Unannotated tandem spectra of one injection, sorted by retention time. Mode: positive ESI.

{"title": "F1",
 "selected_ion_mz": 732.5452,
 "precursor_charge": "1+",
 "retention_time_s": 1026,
 "masses": [184.050, 185.057, 186.053, 482.465, 495.559],
 "heights": [1.000, 0.291, 0.108, 0.020, 0.010]}

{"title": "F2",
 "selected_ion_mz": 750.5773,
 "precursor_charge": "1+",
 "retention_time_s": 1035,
 "masses": [184.171, 359.322, 390.346, 467.340, 496.356, 497.064, 498.367, 512.473, 536.559, 551.644, 565.650, 609.652, 610.431, 674.608, 691.779, 692.608, 732.717, 733.513],
 "heights": [0.206, 0.034, 0.047, 0.043, 0.080, 0.058, 0.044, 0.038, 0.032, 0.165, 0.034, 0.234, 0.053, 0.039, 0.145, 1.000, 0.069, 0.032]}

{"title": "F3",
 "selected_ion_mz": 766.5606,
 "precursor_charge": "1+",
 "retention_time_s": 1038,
 "masses": [114.059, 130.175, 133.086, 135.995, 177.113, 184.074, 220.950, 247.206, 283.263, 291.232, 300.195, 317.108, 434.812, 527.426, 682.151],
 "heights": [0.045, 0.047, 0.258, 0.047, 0.091, 1.000, 0.053, 0.141, 0.089, 0.189, 0.053, 0.053, 0.046, 0.053, 0.050]}

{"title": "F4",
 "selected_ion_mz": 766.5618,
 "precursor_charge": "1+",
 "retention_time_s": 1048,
 "masses": [109.918, 133.086, 146.982, 165.092, 184.073, 185.078, 244.882, 247.208, 250.051, 291.232, 324.040, 463.224, 467.254, 482.480, 583.462, 626.814, 702.923, 751.133],
 "heights": [0.046, 0.279, 0.061, 0.041, 1.000, 0.108, 0.050, 0.137, 0.047, 0.167, 0.059, 0.098, 0.046, 0.049, 0.041, 0.045, 0.049, 0.045]}

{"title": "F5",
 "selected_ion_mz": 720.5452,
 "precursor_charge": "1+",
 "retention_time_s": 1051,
 "masses": [125.000, 184.053, 184.074, 185.077, 186.078],
 "heights": [0.012, 0.021, 1.000, 0.261, 0.108]}

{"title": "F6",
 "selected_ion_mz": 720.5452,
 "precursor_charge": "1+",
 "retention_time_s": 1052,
 "masses": [184.002, 185.008, 186.014, 596.536, 720.553],
 "heights": [1.000, 0.265, 0.139, 0.011, 0.063]}

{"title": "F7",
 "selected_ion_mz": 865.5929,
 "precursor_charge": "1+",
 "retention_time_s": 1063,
 "masses": [474.193, 557.717, 579.329, 583.534, 603.630, 605.930, 610.132, 680.504, 681.393, 732.766, 764.478, 773.762, 779.742, 780.533, 783.553, 796.581, 805.799, 847.479],
 "heights": [0.114, 0.111, 0.049, 0.055, 0.084, 0.060, 0.046, 1.000, 0.045, 0.042, 0.149, 0.067, 0.041, 0.044, 0.058, 0.050, 0.042, 0.170]}

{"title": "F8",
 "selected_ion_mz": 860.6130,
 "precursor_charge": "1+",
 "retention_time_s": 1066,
 "masses": [95.085, 110.021, 120.966, 184.073, 207.999, 264.269, 283.020, 443.254, 489.242, 577.524, 603.535, 653.551, 674.519, 675.533, 677.547, 693.547, 773.510, 801.542],
 "heights": [0.021, 0.037, 0.158, 0.037, 1.000, 0.044, 0.064, 0.014, 0.016, 0.014, 0.036, 0.212, 0.013, 0.233, 0.018, 0.019, 0.023, 0.022]}

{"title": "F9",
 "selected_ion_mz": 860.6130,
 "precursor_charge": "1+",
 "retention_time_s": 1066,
 "masses": [207.967, 257.977, 282.999, 518.535, 536.589, 599.580, 603.562, 652.665, 653.637, 674.573, 675.620, 693.742, 759.551, 762.649, 772.701, 773.579, 778.672, 801.662],
 "heights": [0.331, 0.114, 0.070, 0.098, 0.075, 0.059, 0.338, 0.039, 0.426, 0.157, 1.000, 0.053, 0.074, 0.156, 0.111, 0.643, 0.135, 0.192]}

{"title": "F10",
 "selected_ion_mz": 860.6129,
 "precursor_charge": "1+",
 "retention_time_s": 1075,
 "masses": [91.053, 95.086, 110.021, 120.966, 184.073, 207.998, 252.269, 264.268, 283.019, 443.254, 520.510, 577.518, 595.472, 603.534, 653.551, 674.523, 675.532, 772.499],
 "heights": [0.018, 0.024, 0.040, 0.158, 0.087, 1.000, 0.020, 0.109, 0.086, 0.023, 0.020, 0.025, 0.024, 0.030, 0.172, 0.031, 0.201, 0.018]}

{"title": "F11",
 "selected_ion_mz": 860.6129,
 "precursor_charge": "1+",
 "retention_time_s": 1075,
 "masses": [207.956, 258.121, 283.113, 518.535, 536.515, 603.575, 652.497, 653.690, 673.861, 674.694, 675.682, 761.780, 762.671, 772.591, 773.599, 778.674, 801.704, 843.739],
 "heights": [0.317, 0.081, 0.079, 0.165, 0.182, 0.204, 0.061, 0.365, 0.050, 0.188, 1.000, 0.064, 0.114, 0.119, 0.730, 0.212, 0.075, 0.052]}

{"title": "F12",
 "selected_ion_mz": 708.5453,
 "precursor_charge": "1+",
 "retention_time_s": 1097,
 "masses": [125.000, 184.045, 184.074, 185.077, 186.078],
 "heights": [0.012, 0.017, 1.000, 0.276, 0.108]}

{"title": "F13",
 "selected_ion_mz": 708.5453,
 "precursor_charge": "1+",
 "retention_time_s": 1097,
 "masses": [184.017, 185.024, 186.000],
 "heights": [1.000, 0.281, 0.113]}

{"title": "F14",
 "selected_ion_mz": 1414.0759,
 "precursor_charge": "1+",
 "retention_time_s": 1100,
 "masses": [706.573, 707.632, 708.599, 720.650, 721.624, 722.618, 792.684, 889.649, 890.692, 891.753, 1354.519, 1355.296],
 "heights": [0.664, 1.000, 0.591, 0.109, 0.140, 0.088, 0.015, 0.038, 0.064, 0.031, 0.025, 0.037]}

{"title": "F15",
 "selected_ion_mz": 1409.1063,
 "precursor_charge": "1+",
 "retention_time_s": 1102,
 "masses": [685.661, 702.982, 703.664, 704.944, 706.569, 717.550, 720.591, 809.586, 830.723, 886.677, 887.866, 889.538, 890.255, 1350.179],
 "heights": [0.023, 0.065, 0.526, 0.015, 0.765, 0.028, 0.074, 0.014, 0.011, 0.012, 0.010, 1.000, 0.018, 0.014]}

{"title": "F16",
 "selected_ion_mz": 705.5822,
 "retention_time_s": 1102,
 "masses": [147.050, 181.226, 184.074, 185.078, 186.078, 209.823, 214.000, 222.959, 247.928, 299.757, 381.365, 405.262, 410.917, 452.905, 467.768],
 "heights": [0.032, 0.035, 1.000, 0.272, 0.161, 0.032, 0.031, 0.033, 0.038, 0.036, 0.035, 0.031, 0.032, 0.036, 0.032]}

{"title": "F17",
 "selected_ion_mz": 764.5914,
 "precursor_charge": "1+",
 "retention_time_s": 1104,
 "masses": [184.155, 201.208, 339.280, 359.364, 524.418, 577.510, 578.613, 579.678, 621.780, 623.526, 666.551, 705.845, 706.682, 721.666, 734.053, 735.165, 746.626, 747.447],
 "heights": [0.266, 0.015, 0.024, 0.012, 0.037, 0.025, 0.029, 0.166, 0.016, 1.000, 0.015, 0.036, 0.373, 0.013, 0.012, 0.032, 0.204, 0.026]}

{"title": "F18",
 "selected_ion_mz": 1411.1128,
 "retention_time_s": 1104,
 "masses": [685.643, 703.628, 704.650, 705.676, 706.612, 707.599, 708.681, 718.639, 720.694, 721.657, 722.677, 810.784, 831.356, 832.339, 889.631, 890.641, 891.650, 1352.344],
 "heights": [0.021, 0.365, 0.707, 0.381, 0.399, 0.726, 0.395, 0.029, 0.042, 0.136, 0.063, 0.021, 0.020, 0.021, 0.470, 1.000, 0.554, 0.050]}

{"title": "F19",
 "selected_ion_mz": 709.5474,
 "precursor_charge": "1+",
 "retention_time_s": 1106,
 "masses": [125.000, 184.074, 184.094, 184.103, 185.077, 186.078, 187.081, 650.515],
 "heights": [0.010, 1.000, 0.011, 0.012, 0.374, 0.325, 0.055, 0.011]}

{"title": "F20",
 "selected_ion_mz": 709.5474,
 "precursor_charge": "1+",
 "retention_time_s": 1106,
 "masses": [184.056, 185.065, 186.105, 187.020, 526.754, 650.557],
 "heights": [1.000, 0.397, 0.332, 0.040, 0.012, 0.078]}

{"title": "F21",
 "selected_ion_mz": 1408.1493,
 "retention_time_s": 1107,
 "masses": [367.366, 685.652, 686.721, 687.725, 703.568, 704.595, 705.615, 717.578, 718.844, 719.596, 808.701, 886.004, 886.678, 887.634, 888.661, 1349.327],
 "heights": [0.011, 0.016, 0.040, 0.023, 0.762, 1.000, 0.498, 0.026, 0.014, 0.019, 0.010, 0.048, 0.276, 0.749, 0.452, 0.013]}

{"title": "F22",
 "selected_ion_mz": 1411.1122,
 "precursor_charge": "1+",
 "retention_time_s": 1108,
 "masses": [703.292, 704.396, 705.695, 706.604, 707.582, 708.606, 709.688, 720.642, 721.635, 791.694, 792.786, 889.651, 890.701, 891.710, 892.718, 893.557, 1353.031, 1354.137],
 "heights": [0.011, 0.017, 0.079, 1.000, 0.924, 0.028, 0.020, 0.139, 0.120, 0.013, 0.011, 0.058, 0.077, 0.023, 0.042, 0.017, 0.019, 0.043]}

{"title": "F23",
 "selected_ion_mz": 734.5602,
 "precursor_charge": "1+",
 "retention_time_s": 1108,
 "masses": [184.027, 185.008, 186.011, 474.869, 520.537, 523.521, 725.476],
 "heights": [1.000, 0.236, 0.122, 0.011, 0.017, 0.011, 0.016]}

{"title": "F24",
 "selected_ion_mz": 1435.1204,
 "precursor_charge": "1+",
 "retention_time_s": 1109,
 "masses": [685.499, 702.114, 703.578, 717.624, 728.470, 729.615, 732.535, 746.606, 835.711, 856.578, 913.806, 915.552, 916.296],
 "heights": [0.018, 0.011, 0.508, 0.029, 0.018, 0.012, 0.763, 0.065, 0.018, 0.011, 0.016, 1.000, 0.026]}

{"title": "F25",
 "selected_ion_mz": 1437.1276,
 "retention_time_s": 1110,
 "masses": [687.655, 703.586, 704.662, 705.644, 717.730, 718.713, 732.583, 733.610, 734.595, 746.792, 747.643, 748.701, 857.710, 888.695, 915.580, 916.610, 917.660, 1378.157],
 "heights": [0.021, 0.375, 0.493, 0.354, 0.023, 0.054, 0.408, 0.757, 0.472, 0.049, 0.084, 0.043, 0.016, 0.026, 0.473, 1.000, 0.670, 0.037]}

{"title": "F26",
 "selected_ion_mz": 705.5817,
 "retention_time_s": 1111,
 "masses": [125.000, 184.043, 184.074, 185.077, 186.078],
 "heights": [0.015, 0.013, 1.000, 0.314, 0.110]}

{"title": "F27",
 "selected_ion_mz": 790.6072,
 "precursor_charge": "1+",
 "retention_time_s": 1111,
 "masses": [184.079, 221.178, 450.360, 504.603, 591.590, 603.734, 604.611, 605.576, 606.186, 610.641, 628.638, 649.542, 650.259, 667.571, 692.570, 730.600, 732.604, 733.631],
 "heights": [0.218, 0.017, 0.021, 0.017, 1.000, 0.110, 0.102, 0.790, 0.061, 0.079, 0.025, 0.905, 0.037, 0.022, 0.015, 0.015, 0.876, 0.026]}

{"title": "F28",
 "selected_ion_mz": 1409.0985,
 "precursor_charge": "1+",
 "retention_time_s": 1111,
 "masses": [468.305, 678.615, 685.892, 703.560, 704.661, 705.755, 706.604, 707.534, 718.662, 720.639, 721.621, 732.568, 886.797, 887.697, 889.529, 890.611, 891.348, 1350.938],
 "heights": [0.018, 0.018, 0.036, 0.580, 0.636, 0.108, 0.695, 0.635, 0.033, 0.112, 0.038, 0.012, 0.034, 0.084, 0.910, 1.000, 0.012, 0.026]}

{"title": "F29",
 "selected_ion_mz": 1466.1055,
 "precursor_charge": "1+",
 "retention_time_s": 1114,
 "masses": [732.524, 733.576, 734.560, 746.596, 747.578, 748.567, 818.683, 915.714, 916.648, 917.671, 1406.203, 1407.053],
 "heights": [0.618, 1.000, 0.508, 0.079, 0.141, 0.085, 0.015, 0.027, 0.046, 0.025, 0.015, 0.058]}

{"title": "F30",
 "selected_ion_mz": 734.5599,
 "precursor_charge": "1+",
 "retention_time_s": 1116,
 "masses": [184.059, 185.035, 186.039, 497.520],
 "heights": [1.000, 0.247, 0.116, 0.010]}

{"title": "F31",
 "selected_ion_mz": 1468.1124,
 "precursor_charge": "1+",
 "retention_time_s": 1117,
 "masses": [98.984, 104.107, 125.000, 184.045, 184.053, 184.074, 185.077, 186.078, 198.089, 733.560, 734.559, 735.563],
 "heights": [0.018, 0.010, 0.047, 0.013, 0.016, 1.000, 0.215, 0.118, 0.012, 0.014, 0.018, 0.013]}

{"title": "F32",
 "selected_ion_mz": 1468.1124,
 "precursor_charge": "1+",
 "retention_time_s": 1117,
 "masses": [731.986, 732.749, 733.654, 734.651, 735.635, 736.641, 737.812, 746.813, 747.692, 748.697, 749.679, 750.639, 916.941, 917.721, 918.734, 919.700, 1408.270, 1409.262],
 "heights": [0.026, 0.233, 0.624, 1.000, 0.569, 0.198, 0.011, 0.016, 0.117, 0.098, 0.081, 0.034, 0.028, 0.043, 0.046, 0.014, 0.027, 0.031]}

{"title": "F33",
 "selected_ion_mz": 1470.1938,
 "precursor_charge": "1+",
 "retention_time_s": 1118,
 "masses": [720.824, 732.617, 733.651, 738.654, 739.699, 740.370, 746.609, 747.635, 752.835, 753.716, 856.628, 915.649, 916.685, 917.535, 921.713, 922.799, 1411.651, 1412.362],
 "heights": [0.018, 0.816, 0.669, 0.632, 0.508, 0.015, 0.075, 0.082, 0.030, 0.034, 0.016, 0.910, 1.000, 0.031, 0.016, 0.025, 0.013, 0.031]}

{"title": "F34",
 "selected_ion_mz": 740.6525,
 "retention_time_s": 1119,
 "masses": [184.034, 185.029, 186.033, 599.612, 681.521, 722.639],
 "heights": [1.000, 0.257, 0.111, 0.101, 0.015, 0.171]}

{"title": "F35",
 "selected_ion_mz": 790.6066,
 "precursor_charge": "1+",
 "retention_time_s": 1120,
 "masses": [184.011, 524.287, 591.581, 604.544, 605.616, 610.473, 612.721, 617.425, 637.979, 649.560, 731.290, 732.549, 733.169],
 "heights": [0.280, 0.037, 0.214, 0.039, 0.138, 0.028, 0.011, 0.026, 0.014, 0.211, 0.012, 1.000, 0.058]}

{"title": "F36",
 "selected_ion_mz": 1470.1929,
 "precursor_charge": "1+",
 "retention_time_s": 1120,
 "masses": [720.699, 731.192, 732.573, 733.671, 734.643, 735.591, 736.661, 738.046, 738.702, 746.514, 750.656, 752.699, 835.747, 913.825, 914.694, 915.608, 916.647, 921.646],
 "heights": [0.022, 0.011, 0.911, 0.031, 0.015, 0.020, 0.020, 0.131, 0.558, 0.091, 0.011, 0.028, 0.012, 0.017, 0.108, 1.000, 0.019, 0.030]}

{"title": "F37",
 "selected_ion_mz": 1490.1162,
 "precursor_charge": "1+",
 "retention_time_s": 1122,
 "masses": [731.575, 732.602, 746.648, 756.671, 758.578, 759.378, 772.612, 817.683, 843.810, 914.763, 915.667, 941.684, 1123.132, 1431.143],
 "heights": [0.031, 0.843, 0.117, 0.019, 1.000, 0.011, 0.118, 0.010, 0.012, 0.012, 0.049, 0.041, 0.010, 0.048]}

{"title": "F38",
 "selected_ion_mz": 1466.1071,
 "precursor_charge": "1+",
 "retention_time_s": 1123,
 "masses": [732.566, 733.561, 734.557, 735.513, 746.544, 747.544, 748.631, 819.759, 915.674, 916.657, 917.735, 1407.100],
 "heights": [0.615, 1.000, 0.539, 0.010, 0.092, 0.160, 0.086, 0.010, 0.027, 0.036, 0.030, 0.069]}

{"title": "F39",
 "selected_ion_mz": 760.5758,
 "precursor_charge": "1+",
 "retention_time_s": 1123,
 "masses": [125.000, 146.982, 184.045, 184.074, 184.098, 185.077, 186.078, 577.564, 701.557],
 "heights": [0.012, 0.017, 0.013, 1.000, 0.015, 0.236, 0.083, 0.149, 0.083]}

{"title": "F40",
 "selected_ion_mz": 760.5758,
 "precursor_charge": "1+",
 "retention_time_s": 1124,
 "masses": [184.008, 185.041, 186.031, 577.683, 700.763, 701.582, 702.260],
 "heights": [0.855, 0.190, 0.061, 0.031, 0.056, 1.000, 0.023]}

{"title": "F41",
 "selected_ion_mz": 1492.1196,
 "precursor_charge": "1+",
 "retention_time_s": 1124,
 "masses": [732.585, 733.647, 734.630, 746.583, 747.640, 748.628, 754.582, 758.589, 759.647, 760.672, 772.630, 773.700, 774.688, 916.771, 917.807, 942.856, 943.731, 1433.280],
 "heights": [0.584, 0.896, 0.432, 0.098, 0.118, 0.061, 0.047, 0.589, 1.000, 0.626, 0.077, 0.123, 0.092, 0.046, 0.033, 0.066, 0.048, 0.109]}

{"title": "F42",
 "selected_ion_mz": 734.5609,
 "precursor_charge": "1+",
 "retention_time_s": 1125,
 "masses": [184.042, 185.080, 186.137, 482.406],
 "heights": [1.000, 0.312, 0.116, 0.023]}

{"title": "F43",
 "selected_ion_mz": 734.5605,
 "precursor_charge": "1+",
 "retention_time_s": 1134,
 "masses": [184.042, 185.079, 186.084, 478.560, 481.859, 482.517],
 "heights": [1.000, 0.263, 0.133, 0.010, 0.014, 0.095]}

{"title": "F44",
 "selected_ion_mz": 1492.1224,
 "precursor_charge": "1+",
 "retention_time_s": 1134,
 "masses": [732.536, 733.596, 734.639, 746.523, 747.637, 748.645, 758.597, 759.625, 760.586, 772.598, 773.679, 774.659, 916.665, 941.234, 942.726, 943.645, 1432.343, 1433.208],
 "heights": [0.629, 0.846, 0.436, 0.052, 0.128, 0.060, 0.608, 1.000, 0.516, 0.113, 0.116, 0.071, 0.036, 0.037, 0.059, 0.041, 0.038, 0.077]}

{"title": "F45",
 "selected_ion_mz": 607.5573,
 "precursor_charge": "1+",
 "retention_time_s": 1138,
 "masses": [135.042, 137.059, 149.107, 151.082, 153.110, 163.096, 247.223, 248.247, 249.272, 265.251, 266.247, 267.273, 268.247, 321.293, 322.289, 323.394, 532.551, 533.594],
 "heights": [0.107, 0.091, 0.105, 0.097, 0.051, 0.057, 0.202, 0.199, 0.126, 1.000, 0.925, 0.436, 0.330, 0.134, 0.149, 0.065, 0.193, 0.053]}

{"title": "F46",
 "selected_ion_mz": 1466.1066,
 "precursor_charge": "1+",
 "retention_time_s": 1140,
 "masses": [732.503, 733.566, 734.555, 746.547, 747.565, 748.562, 819.817, 915.619, 916.621, 917.747, 1406.379, 1407.193],
 "heights": [0.605, 1.000, 0.533, 0.076, 0.131, 0.088, 0.011, 0.028, 0.057, 0.043, 0.017, 0.059]}

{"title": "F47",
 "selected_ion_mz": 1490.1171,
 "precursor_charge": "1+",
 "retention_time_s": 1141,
 "masses": [730.957, 732.554, 746.576, 758.547, 759.373, 772.635, 915.683, 941.587, 1431.093],
 "heights": [0.011, 0.925, 0.118, 1.000, 0.010, 0.131, 0.048, 0.050, 0.054]}

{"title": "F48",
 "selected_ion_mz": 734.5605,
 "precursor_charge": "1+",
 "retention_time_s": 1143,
 "masses": [184.016, 185.023, 186.046],
 "heights": [1.000, 0.345, 0.127]}

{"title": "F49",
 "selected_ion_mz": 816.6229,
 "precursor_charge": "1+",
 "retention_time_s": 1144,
 "masses": [184.078, 460.397, 579.364, 605.643, 617.733, 629.801, 631.508, 675.635, 734.544, 754.631, 755.519, 756.740, 757.859, 758.647, 759.420, 773.527, 798.764, 799.724],
 "heights": [0.035, 0.018, 0.020, 0.020, 0.075, 0.053, 0.291, 0.081, 0.081, 0.024, 0.022, 0.050, 0.120, 1.000, 0.019, 0.042, 0.033, 0.021]}

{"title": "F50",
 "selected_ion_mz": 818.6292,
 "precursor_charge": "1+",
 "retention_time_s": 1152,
 "masses": [184.002, 341.336, 534.276, 548.480, 605.763, 606.728, 631.682, 632.759, 633.587, 635.519, 677.565, 731.734, 758.287, 759.517, 760.606, 761.595, 780.678, 800.745],
 "heights": [0.133, 0.027, 0.040, 0.027, 0.037, 0.026, 0.162, 0.179, 1.000, 0.073, 0.114, 0.041, 0.057, 0.293, 0.643, 0.036, 0.049, 0.031]}

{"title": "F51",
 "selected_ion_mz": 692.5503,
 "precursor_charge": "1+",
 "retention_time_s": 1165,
 "masses": [125.000, 184.074, 184.094, 185.077, 186.078, 692.553],
 "heights": [0.013, 1.000, 0.020, 0.254, 0.118, 0.044]}

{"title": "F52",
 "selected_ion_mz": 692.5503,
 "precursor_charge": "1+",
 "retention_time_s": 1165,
 "masses": [184.046, 185.066, 186.040, 450.314, 451.355, 452.393, 481.453, 482.452],
 "heights": [1.000, 0.267, 0.120, 0.012, 0.034, 0.025, 0.011, 0.012]}

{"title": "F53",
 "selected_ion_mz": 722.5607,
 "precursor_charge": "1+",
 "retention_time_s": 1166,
 "masses": [184.096, 185.086, 186.108, 598.649, 705.508],
 "heights": [1.000, 0.314, 0.142, 0.076, 0.036]}

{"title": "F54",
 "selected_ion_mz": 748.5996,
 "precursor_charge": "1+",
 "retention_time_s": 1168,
 "masses": [124.999, 146.982, 184.043, 184.048, 184.074, 185.077, 186.078],
 "heights": [0.012, 0.015, 0.014, 0.012, 1.000, 0.238, 0.112]}

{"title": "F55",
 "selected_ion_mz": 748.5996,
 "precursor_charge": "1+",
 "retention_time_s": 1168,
 "masses": [184.050, 185.035, 186.034, 359.262, 364.281, 385.380, 388.293, 390.303, 463.336, 464.228, 496.458, 549.626, 563.623, 607.807, 624.566, 650.650, 690.604, 730.615],
 "heights": [1.000, 0.282, 0.106, 0.062, 0.345, 0.184, 0.020, 0.241, 0.026, 0.017, 0.015, 0.020, 0.026, 0.019, 0.142, 0.015, 0.053, 0.098]}

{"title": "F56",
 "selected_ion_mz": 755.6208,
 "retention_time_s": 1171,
 "masses": [184.027, 185.051, 186.045, 483.381, 571.470, 572.484, 631.554, 695.480, 696.562],
 "heights": [1.000, 0.223, 0.058, 0.012, 0.018, 0.020, 0.011, 0.046, 0.122]}

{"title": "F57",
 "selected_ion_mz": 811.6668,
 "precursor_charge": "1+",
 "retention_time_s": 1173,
 "masses": [184.183, 186.142, 208.050, 528.298, 529.554, 605.629, 626.831, 627.644, 651.807, 671.720, 714.721, 724.642, 725.493, 752.550, 753.680, 754.729, 768.593, 794.695],
 "heights": [0.211, 0.050, 0.083, 0.030, 0.027, 0.042, 0.035, 0.024, 0.036, 0.024, 0.126, 0.039, 0.044, 0.060, 1.000, 0.047, 0.030, 0.103]}

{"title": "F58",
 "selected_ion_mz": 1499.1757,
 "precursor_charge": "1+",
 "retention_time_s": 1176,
 "masses": [746.561, 747.602, 752.795, 753.654, 760.601, 767.590, 929.583, 936.731, 1440.264],
 "heights": [1.000, 0.039, 0.115, 0.967, 0.118, 0.159, 0.064, 0.053, 0.057]}

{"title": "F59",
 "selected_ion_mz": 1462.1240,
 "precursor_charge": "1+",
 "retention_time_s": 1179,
 "masses": [476.431, 714.779, 716.041, 716.672, 730.613, 746.580, 747.293, 760.608, 768.653, 769.630, 770.633, 899.609, 929.628, 1403.049],
 "heights": [0.012, 0.015, 0.092, 0.855, 0.119, 1.000, 0.019, 0.158, 0.011, 0.022, 0.015, 0.043, 0.078, 0.061]}

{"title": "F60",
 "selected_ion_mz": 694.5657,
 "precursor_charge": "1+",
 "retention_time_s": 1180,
 "masses": [184.053, 184.074, 185.077, 186.078],
 "heights": [0.025, 1.000, 0.284, 0.133]}

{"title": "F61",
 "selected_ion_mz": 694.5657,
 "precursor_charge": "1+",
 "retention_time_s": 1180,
 "masses": [184.048, 185.039, 186.079],
 "heights": [1.000, 0.283, 0.145]}

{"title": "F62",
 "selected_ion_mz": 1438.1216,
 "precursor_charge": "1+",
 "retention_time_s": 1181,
 "masses": [691.139, 692.585, 706.627, 746.564, 760.574, 777.802, 875.135, 875.789, 929.616, 1378.997],
 "heights": [0.014, 1.000, 0.094, 0.723, 0.142, 0.011, 0.012, 0.027, 0.099, 0.057]}

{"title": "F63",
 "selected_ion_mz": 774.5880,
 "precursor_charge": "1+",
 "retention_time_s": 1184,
 "masses": [184.072, 185.081, 186.102, 464.414, 650.611, 715.695, 716.537],
 "heights": [1.000, 0.238, 0.121, 0.012, 0.014, 0.016, 0.015]}

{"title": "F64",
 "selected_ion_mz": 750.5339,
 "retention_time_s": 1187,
 "masses": [105.070, 133.102, 184.074, 185.078, 186.078, 216.016, 242.897, 266.285, 267.287, 364.262, 365.264, 366.264, 385.274, 386.278, 387.281, 542.471, 609.496, 665.673],
 "heights": [0.049, 0.075, 0.529, 0.204, 0.191, 0.049, 0.049, 0.096, 0.141, 0.146, 0.185, 0.052, 0.543, 1.000, 0.826, 0.050, 0.114, 0.050]}

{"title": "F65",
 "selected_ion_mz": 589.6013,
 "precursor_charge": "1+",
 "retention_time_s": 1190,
 "masses": [135.146, 149.098, 191.241, 271.295, 300.225, 399.425, 448.161, 496.147, 513.609, 515.665, 531.503, 532.518, 533.535, 553.753, 554.426, 570.703],
 "heights": [0.017, 0.030, 0.056, 0.044, 0.165, 0.020, 0.041, 0.037, 0.379, 0.060, 1.000, 0.047, 0.115, 0.041, 0.072, 0.042]}

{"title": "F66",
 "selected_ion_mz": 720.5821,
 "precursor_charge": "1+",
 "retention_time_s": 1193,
 "masses": [104.107, 125.000, 184.074, 184.099, 184.104, 185.077, 186.078],
 "heights": [0.010, 0.010, 1.000, 0.016, 0.018, 0.269, 0.115]}

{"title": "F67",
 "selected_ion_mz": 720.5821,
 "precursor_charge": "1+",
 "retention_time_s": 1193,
 "masses": [184.081, 185.072, 186.064, 483.574, 677.621],
 "heights": [1.000, 0.273, 0.101, 0.014, 0.035]}

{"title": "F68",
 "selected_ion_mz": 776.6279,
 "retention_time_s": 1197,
 "masses": [293.265, 385.293, 386.334, 387.398, 390.356, 391.331, 392.331, 510.475, 577.606, 591.549, 593.587, 635.656, 716.757, 717.603, 733.498, 758.582],
 "heights": [0.010, 0.225, 0.434, 0.246, 0.687, 1.000, 0.533, 0.012, 0.039, 0.057, 0.012, 0.071, 0.023, 0.045, 0.033, 0.280]}

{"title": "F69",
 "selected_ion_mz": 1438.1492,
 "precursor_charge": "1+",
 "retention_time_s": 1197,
 "masses": [718.577, 719.606, 720.598, 732.637, 733.661, 734.706, 804.527, 805.760, 842.529, 843.661, 844.656, 901.779, 902.715, 903.663, 1379.147],
 "heights": [0.615, 1.000, 0.548, 0.111, 0.144, 0.082, 0.016, 0.013, 0.010, 0.013, 0.012, 0.040, 0.093, 0.056, 0.057]}

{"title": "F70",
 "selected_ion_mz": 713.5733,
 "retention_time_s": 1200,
 "masses": [570.591, 571.750, 572.582, 573.303],
 "heights": [0.116, 0.195, 1.000, 0.012]}

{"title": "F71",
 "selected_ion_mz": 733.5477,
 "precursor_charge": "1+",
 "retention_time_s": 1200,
 "masses": [95.086, 120.966, 145.998, 164.009, 184.074, 185.078, 198.089, 225.222, 272.297, 401.207, 419.218, 448.283, 569.543, 570.549, 592.531, 610.541, 690.508, 733.550],
 "heights": [0.017, 0.530, 0.051, 1.000, 0.296, 0.033, 0.026, 0.036, 0.034, 0.040, 0.035, 0.077, 0.015, 0.823, 0.788, 0.030, 0.200, 0.053]}

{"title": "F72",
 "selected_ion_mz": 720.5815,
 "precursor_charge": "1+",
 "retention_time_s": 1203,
 "masses": [104.107, 184.074, 184.094, 185.077, 186.078],
 "heights": [0.010, 1.000, 0.027, 0.263, 0.112]}

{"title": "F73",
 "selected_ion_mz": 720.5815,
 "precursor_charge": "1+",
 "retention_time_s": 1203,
 "masses": [184.071, 185.077, 186.066],
 "heights": [1.000, 0.281, 0.107]}

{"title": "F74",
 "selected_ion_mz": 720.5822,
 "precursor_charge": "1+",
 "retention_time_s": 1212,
 "masses": [104.107, 125.000, 184.049, 184.074, 184.102, 185.077, 186.078],
 "heights": [0.011, 0.016, 0.015, 1.000, 0.015, 0.252, 0.108]}

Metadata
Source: Homo sapiens
MS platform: LTQ Orbitrap Velos
Study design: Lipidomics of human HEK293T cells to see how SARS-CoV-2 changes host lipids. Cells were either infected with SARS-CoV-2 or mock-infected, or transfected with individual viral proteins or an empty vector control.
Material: cells
Time: 48 h
Treatment: viral protein orf9b plasmid
Strain: HEK293T
Dataset: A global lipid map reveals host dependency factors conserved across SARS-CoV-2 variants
